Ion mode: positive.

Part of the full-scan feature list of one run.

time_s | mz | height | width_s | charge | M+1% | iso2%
1047 | 366.311 | 1.1e2 | 10 | - | - | -
1047 | 407.320 | 1.1e2 | 10 | - | - | -
1047 | 733.522 | 1.0e2 | 13 | - | - | -
1047 | 473.348 | 1.0e2 | 4 | - | - | -
1047 | 696.589 | 9.9e1 | 8 | - | - | -
1047 | 489.391 | 9.5e1 | 5 | - | - | -
1047 | 451.375 | 9.5e1 | 4 | - | - | -
1047 | 742.575 | 8.4e1 | 6 | - | - | -
1047 | 433.329 | 5.9e1 | 5 | - | - | -
1047 | 662.618 | 1.5e2 | 21 | - | - | -
1047 | 813.455 | 1.1e2 | 3 | 1 | 73 | -
1047 | 726.445 | 1.1e2 | 3 | - | - | -
1047 | 493.429 | 1.0e2 | 4 | - | - | -
1047 | 477.398 | 1.0e2 | 14 | - | - | -
1047 | 795.544 | 9.0e1 | 7 | - | - | -
1047 | 702.648 | 8.9e1 | 28 | - | - | -
1047 | 616.437 | 8.8e1 | 7 | - | - | -
1047 | 408.345 | 8.5e1 | 10 | - | - | -
1047 | 711.576 | 7.2e1 | 8 | - | - | -
1047 | 354.280 | 5.5e1 | 20 | - | - | -
1048 | 635.577 | 1.4e2 | 4 | - | - | -
1048 | 771.439 | 1.4e2 | 3 | - | - | -
1048 | 748.420 | 1.1e2 | 3 | - | - | -
1048 | 422.353 | 9.1e1 | 25 | - | - | -
1048 | 689.640 | 6.5e1 | 13 | - | - | -
1048 | 195.119 | 4.4e1 | 10 | - | - | -
1049 | 698.578 | 1.3e2 | 15 | - | - | -
1049 | 633.573 | 1.2e2 | 20 | - | - | -
1049 | 629.520 | 1.0e2 | 6 | - | - | -
1049 | 502.404 | 9.1e1 | 9 | - | - | -
1049 | 391.277 | 7.9e1 | 13 | - | - | -
1049 | 470.442 | 7.1e1 | 4 | - | - | -
1049 | 898.735 | 4.2e1 | 8 | - | - | -
1049 | 537.488 | 1.5e2 | 26 | - | - | -
1049 | 476.399 | 1.2e2 | 27 | - | - | -
1049 | 689.489 | 1.1e2 | 7 | - | - | -
1049 | 544.460 | 1.1e2 | 4 | - | - | -
1049 | 652.638 | 9.4e1 | 11 | - | - | -
1049 | 437.366 | 9.3e1 | 22 | - | - | -
1049 | 439.379 | 9.2e1 | 11 | - | - | -
1049 | 697.566 | 7.8e1 | 7 | - | - | -
1049 | 706.663 | 7.5e1 | 6 | - | - | -
1049 | 489.314 | 7.3e1 | 7 | - | - | -
1049 | 833.202 | 6.8e1 | 20 | - | - | -
1049 | 431.315 | 6.8e1 | 16 | - | - | -
1049 | 693.647 | 6.2e1 | 4 | - | - | -
1050 | 593.554 | 1.4e2 | 7 | - | - | -
1050 | 654.544 | 1.3e2 | 12 | - | - | -
1050 | 603.531 | 1.0e2 | 3 | - | - | -
1050 | 645.475 | 1.0e2 | 5 | - | - | -
1050 | 436.372 | 9.5e1 | 20 | - | - | -
1050 | 495.448 | 9.2e1 | 3 | - | - | -
1050 | 672.614 | 9.1e1 | 4 | - | - | -
1050 | 393.305 | 7.7e1 | 18 | - | - | -
1050 | 541.419 | 7.1e1 | 3 | - | - | -
1050 | 719.514 | 6.2e1 | 4 | - | - | -
1050 | 904.667 | 5.8e1 | 5 | - | - | -
1050 | 788.589 | 5.4e1 | 4 | - | - | -
1050 | 556.432 | 1.6e2 | 7 | - | - | -
1050 | 586.498 | 1.4e2 | 6 | - | - | -
1050 | 746.540 | 9.8e1 | 6 | - | - | -
1050 | 718.667 | 6.0e1 | 5 | - | - | -
1051 | 650.617 | 1.5e2 | 8 | - | - | -
1051 | 518.440 | 1.4e2 | 52 | - | - | -
1051 | 545.448 | 1.2e2 | 7 | - | - | -
1051 | 655.540 | 1.1e2 | 13 | - | - | -
1051 | 709.585 | 8.1e1 | 4 | - | - | -
1051 | 724.611 | 7.2e1 | 5 | - | - | -
1051 | 541.525 | 6.8e1 | 3 | - | - | -
1051 | 426.383 | 5.9e1 | 8 | - | - | -
1051 | 573.447 | 1.6e2 | 5 | - | - | -
1051 | 577.513 | 1.5e2 | 5 | - | - | -
1051 | 559.462 | 1.2e2 | 3 | - | - | -
1051 | 581.552 | 1.0e2 | 7 | - | - | -
1051 | 712.593 | 9.9e1 | 10 | - | - | -
1051 | 637.602 | 9.7e1 | 4 | - | - | -
1051 | 680.636 | 9.4e1 | 3 | - | - | -
1051 | 660.476 | 6.7e1 | 6 | - | - | -
1051 | 725.604 | 6.0e1 | 15 | - | - | -
1051 | 834.203 | 5.3e1 | 15 | - | - | -
1051 | 528.525 | 5.0e1 | 4 | - | - | -
1052 | 558.461 | 1.6e2 | 11 | - | - | -
1052 | 464.399 | 1.4e2 | 35 | - | - | -
1052 | 467.412 | 9.5e1 | 5 | - | - | -
1052 | 407.322 | 8.9e1 | 8 | - | - | -
1052 | 617.439 | 7.9e1 | 9 | - | - | -
1052 | 486.384 | 6.9e1 | 5 | - | - | -
1052 | 547.358 | 5.9e1 | 3 | - | - | -
1052 | 444.332 | 5.6e1 | 4 | - | - | -
1052 | 607.554 | 1.5e2 | 11 | - | - | -
1052 | 732.537 | 1.5e2 | 5 | - | - | -
1052 | 462.382 | 1.0e2 | 42 | - | - | -
1052 | 627.507 | 9.9e1 | 6 | - | - | -
1052 | 456.422 | 5.9e1 | 4 | - | - | -
1052 | 751.496 | 5.8e1 | 5 | - | - | -
1052 | 610.156 | 5.2e1 | 4 | - | - | -
1052 | 322.287 | 4.3e1 | 4 | - | - | -
1053 | 579.532 | 1.5e2 | 21 | - | - | -
1053 | 596.588 | 1.5e2 | 5 | 1 | 48 | 44
1053 | 658.484 | 1.5e2 | 19 | - | - | -
1053 | 591.527 | 1.4e2 | 17 | - | - | -
1053 | 465.398 | 1.2e2 | 4 | - | - | -
1053 | 514.405 | 1.1e2 | 16 | - | - | -
1053 | 678.649 | 1.0e2 | 6 | - | - | -
1053 | 515.410 | 1.0e2 | 12 | - | - | -
1053 | 616.445 | 9.8e1 | 8 | - | - | -
1053 | 425.358 | 9.5e1 | 13 | - | - | -
1053 | 379.296 | 8.2e1 | 10 | - | - | -
1053 | 665.638 | 7.3e1 | 4 | - | - | -
1053 | 729.563 | 7.1e1 | 6 | - | - | -
1053 | 611.480 | 6.8e1 | 4 | - | - | -
1053 | 717.536 | 6.0e1 | 5 | - | - | -
1053 | 718.686 | 5.3e1 | 5 | - | - | -
1053 | 662.611 | 1.5e2 | 5 | - | - | -
1053 | 647.571 | 1.2e2 | 5 | - | - | -
1053 | 613.495 | 1.0e2 | 7 | - | - | -
1053 | 397.328 | 9.4e1 | 9 | - | - | -
1053 | 497.460 | 8.5e1 | 6 | - | - | -
1053 | 368.292 | 5.4e1 | 6 | - | - | -
1053 | 513.495 | 4.3e1 | 5 | - | - | -
1053 | 367.308 | 4.3e1 | 6 | - | - | -
1054 | 563.499 | 1.5e2 | 10 | - | - | -
1054 | 544.455 | 1.2e2 | 24 | - | - | -
1054 | 674.607 | 1.2e2 | 6 | - | - | -
1054 | 429.312 | 1.2e2 | 3 | - | - | -
1054 | 505.426 | 1.1e2 | 6 | - | - | -
1054 | 595.562 | 1.1e2 | 4 | - | - | -
1054 | 598.486 | 9.5e1 | 4 | - | - | -
1054 | 489.392 | 9.4e1 | 6 | - | - | -
1054 | 692.659 | 8.6e1 | 5 | - | - | -
1054 | 747.530 | 7.5e1 | 9 | - | - | -
1054 | 411.339 | 7.1e1 | 5 | - | - | -
1054 | 555.434 | 6.8e1 | 6 | - | - | -
1054 | 832.194 | 6.5e1 | 9 | - | - | -
1054 | 457.327 | 4.8e1 | 4 | - | - | -
1054 | 670.555 | 1.4e2 | 5 | - | - | -
1054 | 631.544 | 1.2e2 | 5 | - | - | -
1054 | 690.643 | 1.1e2 | 12 | - | - | -
1054 | 447.355 | 1.1e2 | 4 | - | - | -
1054 | 491.405 | 9.8e1 | 4 | - | - | -
1054 | 426.380 | 7.0e1 | 9 | - | - | -
1054 | 444.325 | 5.2e1 | 3 | - | - | -
1055 | 551.503 | 1.5e2 | 12 | - | - | -
1055 | 676.627 | 1.3e2 | 8 | - | - | -
1055 | 619.563 | 1.2e2 | 8 | - | - | -
1055 | 599.498 | 1.1e2 | 6 | - | - | -
1055 | 394.325 | 7.3e1 | 10 | - | - | -
1055 | 405.307 | 7.3e1 | 16 | - | - | -
1055 | 511.370 | 5.2e1 | 6 | - | - | -
1055 | 514.509 | 5.0e1 | 3 | - | - | -
1055 | 528.520 | 4.4e1 | 6 | - | - | -
1055 | 628.533 | 1.5e2 | 11 | - | - | -
1055 | 496.457 | 1.4e2 | 2 | - | - | -
1055 | 512.491 | 1.3e2 | 14 | - | - | -
1055 | 490.411 | 1.2e2 | 9 | - | - | -
1055 | 517.424 | 1.1e2 | 4 | - | - | -
1055 | 651.620 | 8.9e1 | 4 | - | - | -
1055 | 716.653 | 6.4e1 | 4 | - | - | -
1055 | 569.557 | 6.3e1 | 9 | - | - | -
1055 | 595.451 | 6.2e1 | 5 | - | - | -
1055 | 832.208 | 5.7e1 | 13 | - | - | -
1055 | 523.831 | 4.7e1 | 4 | - | - | -
1056 | 526.509 | 1.3e2 | 15 | - | - | -
1056 | 495.440 | 1.3e2 | 10 | - | - | -
1056 | 673.593 | 8.2e1 | 4 | - | - | -
1056 | 689.497 | 7.0e1 | 8 | - | - | -
1056 | 744.553 | 6.3e1 | 5 | - | - | -
1056 | 482.815 | 4.8e1 | 3 | - | - | -
1056 | 640.537 | 1.4e2 | 8 | - | - | -
1056 | 732.530 | 1.1e2 | 5 | - | - | -
1056 | 415.287 | 1.1e2 | 26 | - | - | -
1056 | 511.475 | 9.8e1 | 7 | - | - | -
1056 | 721.545 | 9.2e1 | 6 | - | - | -
1056 | 726.599 | 9.1e1 | 11 | - | - | -
1056 | 446.317 | 9.0e1 | 2 | - | - | -
1056 | 727.584 | 7.1e1 | 7 | - | - | -
1056 | 460.354 | 6.2e1 | 4 | - | - | -
1056 | 672.497 | 5.3e1 | 2 | - | - | -
1057 | 777.191 | 1.6e2 | 4 | - | - | -
1057 | 626.549 | 1.3e2 | 9 | - | - | -
1057 | 429.306 | 1.1e2 | 4 | - | - | -
1057 | 781.157 | 1.1e2 | 3 | - | - | -
1057 | 790.212 | 9.8e1 | 4 | - | - | -
1057 | 568.454 | 8.5e1 | 3 | - | - | -
1057 | 749.529 | 8.0e1 | 4 | - | - | -
1057 | 474.374 | 7.9e1 | 6 | - | - | -
1057 | 575.397 | 7.6e1 | 7 | - | - | -
1057 | 792.214 | 7.3e1 | 5 | - | - | -
1057 | 542.542 | 4.8e1 | 11 | - | - | -
1057 | 327.241 | 4.2e1 | 4 | - | - | -
1057 | 677.628 | 9.2e1 | 14 | - | - | -
1057 | 791.212 | 8.0e1 | 5 | - | - | -
1057 | 692.673 | 6.3e1 | 3 | - | - | -
1057 | 385.272 | 5.8e1 | 5 | - | - | -
1057 | 229.136 | 5.2e1 | 7 | - | - | -
1058 | 630.564 | 1.5e2 | 17 | - | - | -
1058 | 489.324 | 1.4e2 | 5 | 1 | 30 | -
1058 | 443.317 | 1.2e2 | 18 | - | - | -
1058 | 733.536 | 1.1e2 | 12 | - | - | -
1058 | 682.592 | 9.9e1 | 5 | - | - | -
1058 | 453.394 | 9.6e1 | 7 | - | - | -
1058 | 569.447 | 9.1e1 | 10 | - | - | -
1058 | 675.495 | 8.5e1 | 3 | - | - | -
1058 | 102.088 | 7.5e1 | 9 | - | - | -
1058 | 710.623 | 7.4e1 | 4 | - | - | -
1058 | 708.476 | 5.8e1 | 5 | - | - | -
1058 | 691.476 | 5.2e1 | 5 | - | - | -
1058 | 679.418 | 5.2e1 | 3 | - | - | -
1058 | 217.100 | 1.2e2 | 26 | - | - | -
1058 | 488.377 | 9.5e1 | 4 | - | - | -
1058 | 502.413 | 8.9e1 | 5 | - | - | -
1058 | 747.541 | 8.2e1 | 9 | - | - | -
1058 | 540.421 | 8.0e1 | 6 | - | - | -
1058 | 547.359 | 7.2e1 | 6 | - | - | -
1058 | 625.613 | 6.6e1 | 7 | - | - | -
1058 | 471.344 | 5.2e1 | 8 | - | - | -
1059 | 607.563 | 1.3e2 | 6 | - | - | -
1059 | 539.497 | 1.2e2 | 6 | - | - | -
1059 | 313.226 | 1.1e2 | 15 | - | - | -
1059 | 666.546 | 9.0e1 | 4 | - | - | -
1059 | 474.363 | 8.6e1 | 4 | - | - | -
1059 | 655.539 | 8.6e1 | 4 | - | - | -
1059 | 754.515 | 6.9e1 | 4 | - | - | -
1059 | 768.645 | 5.9e1 | 4 | - | - | -
1059 | 472.357 | 4.6e1 | 4 | - | - | -
1059 | 358.253 | 4.2e1 | 10 | - | - | -
1059 | 487.363 | 1.4e2 | 26 | - | - | -
1059 | 473.350 | 1.4e2 | 14 | - | - | -
1059 | 593.544 | 1.2e2 | 4 | - | - | -
1059 | 543.429 | 1.2e2 | 27 | - | - | -
1059 | 663.452 | 9.7e1 | 6 | - | - | -
1059 | 703.519 | 8.0e1 | 8 | - | - | -
1059 | 611.481 | 7.9e1 | 4 | - | - | -
1059 | 623.505 | 7.3e1 | 8 | - | - | -
1059 | 431.317 | 7.3e1 | 6 | - | - | -
1059 | 456.431 | 6.6e1 | 8 | - | - | -
1059 | 621.395 | 6.5e1 | 5 | - | - | -
1059 | 505.303 | 5.9e1 | 8 | - | - | -
1059 | 497.356 | 4.6e1 | 4 | - | - | -
1060 | 577.523 | 1.3e2 | 8 | - | - | -
1060 | 473.341 | 1.3e2 | 4 | - | - | -
1060 | 504.423 | 1.3e2 | 10 | - | - | -
1060 | 612.508 | 1.2e2 | 4 | - | - | -
1060 | 623.603 | 8.8e1 | 6 | - | - | -
1060 | 786.596 | 4.3e1 | 4 | - | - | -
1060 | 491.409 | 1.3e2 | 12 | - | - | -
1060 | 476.394 | 1.1e2 | 13 | - | - | -
1060 | 516.423 | 9.9e1 | 11 | - | - | -
1060 | 489.318 | 9.4e1 | 9 | - | - | -
1060 | 569.437 | 9.3e1 | 4 | - | - | -
1060 | 399.290 | 7.4e1 | 4 | - | - | -
1060 | 391.281 | 6.3e1 | 3 | - | - | -
1060 | 539.417 | 5.8e1 | 3 | - | - | -
1061 | 649.606 | 9.8e1 | 4 | - | - | -
1061 | 380.319 | 8.8e1 | 11 | - | - | -
1061 | 675.481 | 7.0e1 | 6 | - | - | -
1061 | 556.439 | 1.5e2 | 3 | - | - | -
1061 | 466.407 | 1.4e2 | 11 | - | - | -
1061 | 479.412 | 1.2e2 | 23 | - | - | -
1061 | 451.380 | 1.2e2 | 31 | - | - | -
1061 | 436.368 | 9.4e1 | 12 | - | - | -
1061 | 422.345 | 8.3e1 | 10 | - | - | -
1061 | 617.445 | 7.8e1 | 4 | - | - | -
1061 | 497.374 | 6.7e1 | 3 | - | - | -
1061 | 673.608 | 5.6e1 | 4 | - | - | -
1061 | 587.343 | 4.9e1 | 3 | - | - | -
1062 | 464.396 | 1.3e2 | 13 | - | - | -
1062 | 561.481 | 1.3e2 | 25 | - | - | -
1062 | 481.428 | 1.3e2 | 3 | - | - | -
1062 | 596.476 | 1.2e2 | 3 | - | - | -
1062 | 448.367 | 8.5e1 | 14 | - | - | -
1062 | 661.607 | 7.7e1 | 3 | - | - | -
1062 | 718.672 | 7.3e1 | 8 | - | - | -
1062 | 568.444 | 6.7e1 | 3 | - | - | -
1062 | 705.667 | 5.1e1 | 6 | - | - | -
1062 | 523.838 | 4.7e1 | 8 | - | - | -
1062 | 684.565 | 1.5e2 | 12 | - | - | -
1062 | 521.453 | 1.5e2 | 4 | - | - | -
1062 | 424.356 | 1.4e2 | 24 | - | - | -
1062 | 575.495 | 1.4e2 | 7 | - | - | -
1062 | 438.372 | 1.4e2 | 11 | - | - | -
1062 | 478.409 | 1.3e2 | 4 | - | - | -
1062 | 595.564 | 1.2e2 | 4 | - | - | -
1062 | 664.634 | 1.2e2 | 8 | - | - | -
1062 | 498.481 | 9.1e1 | 27 | - | - | -
1062 | 437.363 | 8.3e1 | 12 | - | - | -
1062 | 677.632 | 8.3e1 | 4 | - | - | -
1062 | 597.584 | 7.3e1 | 4 | - | - | -
1062 | 367.306 | 5.2e1 | 3 | - | - | -
1062 | 383.323 | 4.5e1 | 5 | - | - | -
1063 | 419.319 | 1.5e2 | 9 | - | - | -
1063 | 581.554 | 1.2e2 | 7 | - | - | -
1063 | 543.422 | 1.2e2 | 6 | - | - | -
1063 | 513.394 | 1.2e2 | 3 | - | - | -
1063 | 407.320 | 1.1e2 | 8 | - | - | -
1063 | 449.363 | 1.1e2 | 19 | - | - | -
1063 | 516.429 | 1.1e2 | 5 | - | - | -
1063 | 672.602 | 1.1e2 | 4 | - | - | -
1063 | 467.410 | 1.1e2 | 9 | - | - | -
1063 | 439.375 | 1.0e2 | 8 | - | - | -
1063 | 425.358 | 8.4e1 | 9 | - | - | -
1063 | 433.335 | 8.3e1 | 14 | - | - | -
1063 | 448.359 | 8.3e1 | 4 | - | - | -
1063 | 734.561 | 6.9e1 | 5 | - | - | -
1063 | 705.506 | 6.8e1 | 6 | - | - | -
1063 | 644.456 | 6.5e1 | 6 | - | - | -
1063 | 432.330 | 6.3e1 | 9 | - | - | -
1063 | 569.562 | 6.1e1 | 10 | - | - | -
1063 | 653.631 | 5.1e1 | 6 | - | - | -
1063 | 565.517 | 1.6e2 | 16 | - | - | -
1063 | 507.435 | 1.5e2 | 16 | - | - | -
1063 | 505.419 | 1.4e2 | 9 | - | - | -
1063 | 493.425 | 1.3e2 | 6 | - | - | -
1063 | 527.411 | 1.2e2 | 14 | - | - | -
1063 | 499.380 | 1.1e2 | 17 | - | - | -
1063 | 617.547 | 1.1e2 | 9 | - | - | -
1063 | 511.472 | 1.0e2 | 10 | - | - | -
1063 | 715.577 | 9.9e1 | 3 | - | - | -
1063 | 497.458 | 9.7e1 | 5 | - | - | -
1063 | 533.346 | 8.5e1 | 6 | - | - | -
1063 | 595.453 | 8.2e1 | 4 | - | - | -
1063 | 746.533 | 7.9e1 | 6 | - | - | -
1063 | 486.378 | 7.7e1 | 19 | - | - | -
1063 | 740.614 | 7.5e1 | 6 | - | - | -
1063 | 420.335 | 7.1e1 | 9 | - | - | -
1063 | 394.326 | 7.1e1 | 9 | - | - | -
1063 | 684.174 | 6.9e1 | 8 | - | - | -
1063 | 215.121 | 6.7e1 | 15 | - | - | -
1063 | 556.550 | 6.5e1 | 5 | - | - | -
1063 | 426.388 | 6.0e1 | 9 | - | - | -
1064 | 535.470 | 1.6e2 | 30 | - | - | -
1064 | 480.426 | 1.6e2 | 32 | - | - | -
1064 | 577.511 | 1.5e2 | 5 | - | - | -
1064 | 660.603 | 1.5e2 | 22 | - | - | -
1064 | 549.488 | 1.4e2 | 7 | - | - | -
1064 | 533.455 | 1.4e2 | 8 | - | - | -
1064 | 732.540 | 1.3e2 | 11 | - | - | -
1064 | 539.506 | 1.2e2 | 30 | - | - | -
1064 | 495.444 | 1.2e2 | 11 | - | - | -
1064 | 712.604 | 1.1e2 | 11 | - | - | -
1064 | 671.555 | 1.0e2 | 8 | - | - | -
1064 | 415.290 | 9.5e1 | 5 | - | - | -
1064 | 683.551 | 8.6e1 | 6 | - | - | -
1064 | 500.396 | 7.9e1 | 14 | - | - | -
1064 | 391.273 | 7.8e1 | 6 | - | - | -
1064 | 610.161 | 7.4e1 | 5 | - | - | -
1064 | 969.591 | 6.8e1 | 5 | - | - | -
1064 | 469.335 | 6.5e1 | 4 | - | - | -
1064 | 660.470 | 5.8e1 | 5 | - | - | -
1064 | 842.655 | 4.7e1 | 6 | - | - | -
1064 | 601.487 | 1.6e2 | 9 | - | - | -
1064 | 523.470 | 1.6e2 | 10 | - | - | -
1064 | 605.539 | 1.6e2 | 7 | - | - | -
1064 | 571.446 | 1.5e2 | 8 | - | - | -
1064 | 624.603 | 1.5e2 | 7 | - | - | -
1064 | 619.554 | 1.5e2 | 6 | - | - | -
1064 | 424.355 | 1.4e2 | 4 | - | - | -
1064 | 558.467 | 1.4e2 | 6 | - | - | -
1064 | 530.437 | 1.3e2 | 4 | - | - | -
1064 | 623.583 | 1.1e2 | 5 | - | - | -
1064 | 335.266 | 1.1e2 | 17 | - | - | -
1064 | 643.539 | 1.0e2 | 14 | - | - | -
1064 | 488.387 | 1.0e2 | 12 | - | - | -
1064 | 692.670 | 7.8e1 | 6 | - | - | -
1064 | 665.649 | 6.4e1 | 8 | - | - | -
1064 | 368.291 | 5.9e1 | 7 | - | - | -
1064 | 412.368 | 5.1e1 | 13 | - | - | -
1065 | 621.568 | 1.4e2 | 7 | - | - | -
1065 | 547.473 | 1.3e2 | 5 | - | - | -
1065 | 463.379 | 1.3e2 | 26 | - | - | -
1065 | 475.378 | 1.3e2 | 32 | - | - | -
1065 | 459.336 | 1.2e2 | 5 | - | - | -
1065 | 567.538 | 1.1e2 | 5 | - | - | -
1065 | 688.631 | 1.1e2 | 3 | - | - | -
1065 | 397.332 | 1.1e2 | 3 | - | - | -
1065 | 411.346 | 1.1e2 | 25 | - | - | -
1065 | 641.522 | 1.1e2 | 8 | - | - | -
1065 | 447.338 | 1.1e2 | 3 | - | - | -
1065 | 450.380 | 1.0e2 | 13 | - | - | -
1065 | 335.271 | 9.9e1 | 10 | - | - | -
1065 | 639.498 | 9.4e1 | 5 | - | - | -
1065 | 655.537 | 8.9e1 | 2 | - | - | -
1065 | 540.424 | 7.7e1 | 6 | - | - | -
1065 | 470.447 | 7.1e1 | 7 | - | - | -
1065 | 716.528 | 6.6e1 | 5 | - | - | -
1065 | 229.135 | 6.1e1 | 3 | - | - | -
1065 | 906.218 | 5.4e1 | 17 | - | - | -
1065 | 898.706 | 5.0e1 | 7 | - | - | -
1065 | 908.221 | 4.5e1 | 6 | - | - | -
1065 | 352.289 | 4.2e1 | 6 | - | - | -
1066 | 509.450 | 1.5e2 | 8 | - | - | -
1066 | 650.625 | 1.5e2 | 5 | - | - | -
1066 | 512.396 | 1.4e2 | 22 | - | - | -
1066 | 642.544 | 1.4e2 | 8 | - | - | -
1066 | 587.487 | 1.4e2 | 7 | - | - | -
1066 | 585.465 | 1.3e2 | 4 | - | - | -
1066 | 477.393 | 1.3e2 | 14 | - | - | -
1066 | 273.160 | 1.3e2 | 45 | - | - | -
1066 | 644.579 | 1.2e2 | 7 | - | - | -
1066 | 599.492 | 1.2e2 | 9 | - | - | -
